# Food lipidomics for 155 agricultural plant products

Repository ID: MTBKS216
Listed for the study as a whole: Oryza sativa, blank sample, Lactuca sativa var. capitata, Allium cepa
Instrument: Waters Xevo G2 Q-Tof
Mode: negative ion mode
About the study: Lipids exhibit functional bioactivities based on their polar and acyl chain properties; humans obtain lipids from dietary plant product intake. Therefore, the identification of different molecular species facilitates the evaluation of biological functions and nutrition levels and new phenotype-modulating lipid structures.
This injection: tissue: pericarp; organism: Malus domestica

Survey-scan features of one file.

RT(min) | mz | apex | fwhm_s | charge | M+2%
7.22 | 322.716 | 4.6e2 | 3 | - | -
7.22 | 893.795 | 4.6e2 | 2 | - | -
7.22 | 1061.828 | 1.6e2 | 3 | - | -
7.23 | 120.055 | 2.7e2 | 2 | - | -
7.23 | 137.009 | 1.9e2 | 6 | - | -
7.23 | 300.204 | 1.4e2 | 2 | - | -
7.23 | 159.977 | 1.2e2 | 4 | - | -
7.23 | 863.764 | 2.2e2 | 2 | - | -
7.24 | 221.843 | 4.4e2 | 1 | - | -
7.24 | 320.717 | 3.6e2 | 2 | - | -
7.24 | 115.924 | 1.2e2 | 2 | - | -
7.24 | 109.041 | 5.4e2 | 3 | - | -
7.24 | 147.026 | 1.9e2 | 2 | - | -
7.24 | 177.913 | 1.8e2 | 2 | - | -
7.25 | 144.883 | 5.2e2 | 3 | - | -
7.25 | 157.933 | 2.8e2 | 2 | - | -
7.25 | 197.811 | 3.8e2 | 2 | - | -
7.25 | 124.052 | 1.3e2 | 3 | - | -
7.25 | 187.941 | 1.1e2 | 1 | - | -
7.25 | 1423.953 | 1.1e2 | 3 | - | -
7.26 | 130.039 | 1.6e2 | 3 | - | -
7.26 | 992.788 | 1.4e2 | 3 | - | -
7.26 | 101.936 | 3.4e2 | 2 | - | -
7.27 | 142.884 | 3.3e2 | 3 | - | -
7.27 | 430.628 | 1.6e2 | 2 | - | -
7.27 | 138.019 | 1.6e2 | 2 | - | -
7.27 | 217.990 | 1.1e2 | 2 | - | -
7.27 | 197.808 | 5.3e2 | 2 | - | -
7.27 | 300.207 | 1.6e2 | 3 | - | -
7.27 | 693.446 | 1.2e2 | 4 | - | -
7.27 | 146.966 | 2.3e2 | 2 | - | -
7.27 | 257.819 | 2.2e2 | 2 | - | -
7.28 | 832.667 | 3.7e2 | 3 | - | -
7.28 | 991.770 | 1.4e2 | 4 | - | -
7.29 | 101.935 | 3.4e2 | 2 | - | -
7.29 | 139.010 | 1.9e2 | 2 | - | -
7.30 | 221.843 | 2.3e2 | 1 | - | -
7.30 | 142.042 | 1.7e2 | 3 | - | -
7.30 | 831.663 | 4.6e2 | 2 | - | -
7.30 | 123.054 | 1.6e2 | 3 | - | -
7.30 | 795.645 | 1.6e2 | 2 | - | -
7.30 | 822.747 | 5.8e2 | 4 | - | -
7.30 | 195.814 | 3.9e2 | 4 | - | -
7.30 | 695.470 | 3.4e2 | 4 | - | -
7.30 | 863.797 | 2.1e2 | 3 | - | -
7.33 | 649.606 | 3.7e2 | 3 | - | -
7.33 | 144.924 | 1.4e2 | 4 | - | -
7.34 | 299.205 | 4.4e2 | 7 | - | -
7.34 | 590.486 | 4.1e2 | 2 | - | -
7.34 | 1175.952 | 1.5e2 | 4 | - | -
7.35 | 180.842 | 5.6e2 | 4 | - | -
7.35 | 137.028 | 1.2e2 | 5 | - | -
7.36 | 101.935 | 3.8e2 | 2 | - | -
7.36 | 115.004 | 3.3e2 | 9 | - | -
7.36 | 1177.921 | 1.3e2 | 3 | - | -
7.37 | 107.027 | 1.0e2 | 3 | - | -
7.38 | 322.712 | 2.0e2 | 6 | - | -
7.39 | 691.422 | 3.0e2 | 4 | - | -
7.39 | 693.450 | 2.4e2 | 5 | - | -
7.39 | 1018.823 | 2.3e2 | 5 | - | -
7.39 | 959.790 | 1.9e2 | 3 | - | -
7.40 | 182.834 | 1.6e2 | 3 | - | -
7.41 | 847.659 | 1.4e2 | 8 | - | -
7.41 | 180.838 | 5.9e2 | 3 | - | -
7.41 | 924.820 | 4.7e2 | 4 | 1 | -
7.42 | 144.889 | 2.2e2 | 3 | - | -
7.44 | 320.715 | 2.2e2 | 2 | - | -
7.44 | 451.450 | 1.3e2 | 2 | - | -
7.44 | 109.044 | 5.4e2 | 3 | - | -
7.44 | 134.038 | 1.8e2 | 1 | - | -
7.44 | 106.041 | 1.5e2 | 5 | - | -
7.45 | 147.029 | 1.9e2 | 2 | - | -
7.45 | 144.054 | 1.6e2 | 2 | - | -
7.45 | 699.487 | 1.4e2 | 2 | - | -
7.45 | 136.052 | 1.4e2 | 2 | - | -
7.46 | 197.809 | 5.4e2 | 4 | - | -
7.46 | 101.930 | 1.5e2 | 2 | - | -
7.46 | 142.879 | 1.4e2 | 2 | - | -
7.47 | 199.806 | 4.5e2 | 7 | - | -
7.47 | 320.718 | 3.0e2 | 3 | - | -
7.47 | 691.433 | 2.4e2 | 3 | - | -
7.47 | 137.037 | 1.7e2 | 3 | - | -
7.48 | 288.757 | 1.9e2 | 1 | - | -
7.48 | 122.038 | 1.7e2 | 2 | - | -
7.48 | 148.051 | 1.5e2 | 3 | - | -
7.48 | 227.939 | 1.0e2 | 3 | - | -
7.48 | 286.761 | 1.6e2 | 2 | - | -
7.48 | 120.052 | 1.1e2 | 2 | - | -
7.49 | 123.056 | 3.8e2 | 1 | - | -
7.49 | 893.816 | 2.5e2 | 2 | - | -
7.49 | 299.200 | 4.8e2 | 3 | - | -
7.51 | 121.039 | 2.0e2 | 3 | - | -
7.51 | 159.976 | 1.6e2 | 5 | - | -
7.51 | 695.472 | 4.6e2 | 5 | - | -
7.51 | 139.048 | 1.7e2 | 2 | - | -
7.51 | 142.883 | 3.0e2 | 4 | - | -
7.51 | 735.611 | 1.2e2 | 2 | - | -
7.52 | 219.848 | 3.0e2 | 3 | - | -
7.52 | 836.770 | 1.3e2 | 3 | - | -
7.52 | 115.005 | 2.8e2 | 2 | - | -
7.52 | 669.451 | 2.1e2 | 2 | - | -
7.52 | 221.843 | 1.8e2 | 2 | - | -
7.52 | 101.932 | 1.6e2 | 2 | - | -
7.52 | 148.047 | 1.5e2 | 2 | - | -
7.53 | 156.981 | 1.5e2 | 3 | - | -
7.53 | 849.780 | 6.0e2 | 3 | 1 | -
7.54 | 1019.840 | 1.3e2 | 1 | - | -
7.54 | 293.170 | 1.2e2 | 2 | - | -
7.55 | 124.053 | 1.5e2 | 1 | - | -
7.55 | 182.839 | 1.5e2 | 4 | - | -
7.55 | 130.042 | 1.0e2 | 3 | - | -
7.56 | 115.002 | 1.9e2 | 3 | - | -
7.56 | 107.025 | 1.6e2 | 3 | - | -
7.56 | 157.928 | 1.2e2 | 3 | - | -
7.57 | 300.205 | 2.5e2 | 1 | - | -
7.57 | 891.810 | 1.6e2 | 2 | - | -
7.57 | 991.812 | 1.2e2 | 2 | - | -
7.57 | 601.484 | 3.6e2 | 2 | - | -
7.57 | 200.856 | 1.5e2 | 2 | - | -
7.58 | 322.714 | 3.5e2 | 3 | - | -
7.58 | 121.045 | 1.3e2 | 3 | - | -
7.58 | 122.037 | 1.3e2 | 3 | - | -
7.59 | 147.030 | 2.3e2 | 4 | - | -
7.59 | 137.009 | 1.7e2 | 2 | - | -
7.59 | 1237.975 | 1.0e2 | 3 | - | -
7.59 | 101.932 | 3.0e2 | 3 | - | -
7.60 | 199.807 | 1.5e2 | 1 | - | -
7.60 | 777.655 | 1.9e2 | 3 | - | -
7.61 | 891.819 | 3.4e2 | 1 | - | -
7.62 | 697.473 | 1.7e2 | 2 | - | -
7.62 | 162.893 | 1.1e2 | 4 | - | -
7.63 | 133.016 | 5.8e2 | 3 | - | -
7.63 | 142.887 | 2.1e2 | 3 | - | -
7.63 | 148.048 | 4.9e2 | 1 | - | -
7.63 | 1019.790 | 2.0e2 | 2 | - | -
7.64 | 322.715 | 3.9e2 | 4 | - | -
7.64 | 121.041 | 1.7e2 | 3 | - | -
7.64 | 432.630 | 1.5e2 | 2 | - | -
7.65 | 144.882 | 5.6e2 | 4 | - | -
7.65 | 892.838 | 3.4e2 | 1 | - | -
7.65 | 587.464 | 2.3e2 | 3 | - | -
7.65 | 146.960 | 2.1e2 | 2 | - | -
7.65 | 991.797 | 1.2e2 | 2 | - | -
7.66 | 695.473 | 2.8e2 | 4 | - | -
7.66 | 159.976 | 1.5e2 | 3 | - | -
7.67 | 130.040 | 1.6e2 | 1 | - | -
7.67 | 199.809 | 3.0e2 | 2 | - | -
7.67 | 1020.828 | 2.2e2 | 3 | - | -
7.68 | 119.946 | 1.2e2 | 3 | - | -
7.68 | 136.048 | 1.2e2 | 2 | - | -
7.69 | 695.466 | 3.2e2 | 3 | - | -
7.69 | 115.922 | 1.5e2 | 1 | - | -
7.69 | 696.483 | 1.2e2 | 1 | - | -
7.70 | 121.043 | 1.3e2 | 4 | - | -
7.70 | 159.066 | 1.3e2 | 3 | - | -
7.71 | 344.185 | 1.7e2 | 1 | - | -
7.71 | 180.857 | 1.3e2 | 2 | - | -
7.72 | 677.639 | 2.6e2 | 1 | - | -
7.72 | 142.884 | 3.4e2 | 2 | - | -
7.72 | 120.057 | 1.1e2 | 3 | - | -
7.73 | 157.930 | 1.3e2 | 2 | - | -
7.73 | 195.814 | 5.7e2 | 2 | - | -
7.73 | 322.714 | 3.3e2 | 2 | - | -
7.73 | 219.843 | 1.8e2 | 3 | - | -
7.74 | 226.896 | 3.6e2 | 2 | - | -
7.74 | 115.005 | 2.1e2 | 3 | - | -
7.74 | 200.859 | 2.0e2 | 2 | - | -
7.74 | 121.031 | 1.4e2 | 3 | - | -
7.74 | 160.846 | 1.2e2 | 2 | - | -
7.74 | 886.747 | 1.5e2 | 4 | - | -
7.74 | 146.963 | 1.4e2 | 2 | - | -
7.74 | 147.038 | 1.1e2 | 2 | - | -
7.74 | 863.795 | 9.7e1 | 2 | - | -
7.75 | 147.029 | 4.1e2 | 2 | - | -
7.75 | 146.968 | 2.9e2 | 2 | - | -
7.75 | 887.755 | 1.6e2 | 2 | - | -
7.75 | 159.978 | 1.3e2 | 3 | - | -
7.76 | 137.034 | 2.1e2 | 2 | - | -
7.76 | 134.034 | 2.6e2 | 2 | - | -
7.76 | 863.776 | 2.6e2 | 2 | - | -
7.76 | 912.774 | 1.3e2 | 2 | - | -
7.76 | 144.876 | 2.8e2 | 2 | - | -
7.76 | 677.658 | 2.2e2 | 3 | - | -
7.77 | 863.811 | 5.0e2 | 3 | - | -
7.77 | 778.693 | 3.3e2 | 2 | - | -
7.78 | 106.042 | 2.0e2 | 4 | - | -
7.78 | 102.931 | 1.6e2 | 2 | - | -
7.78 | 187.940 | 2.9e2 | 3 | - | -
7.78 | 148.053 | 1.3e2 | 2 | - | -
7.79 | 322.714 | 2.9e2 | 2 | - | -
7.79 | 133.017 | 5.2e2 | 3 | - | -
7.79 | 864.798 | 3.5e2 | 2 | - | -
7.79 | 863.678 | 2.2e2 | 3 | - | -
7.79 | 670.455 | 1.4e2 | 2 | - | -
7.80 | 147.031 | 2.0e2 | 2 | - | -
7.81 | 115.003 | 3.0e2 | 3 | - | -
7.81 | 199.809 | 1.8e2 | 2 | - | -
7.81 | 257.822 | 1.6e2 | 4 | - | -
7.81 | 318.719 | 1.5e2 | 2 | - | -
7.82 | 197.808 | 6.1e2 | 4 | - | -
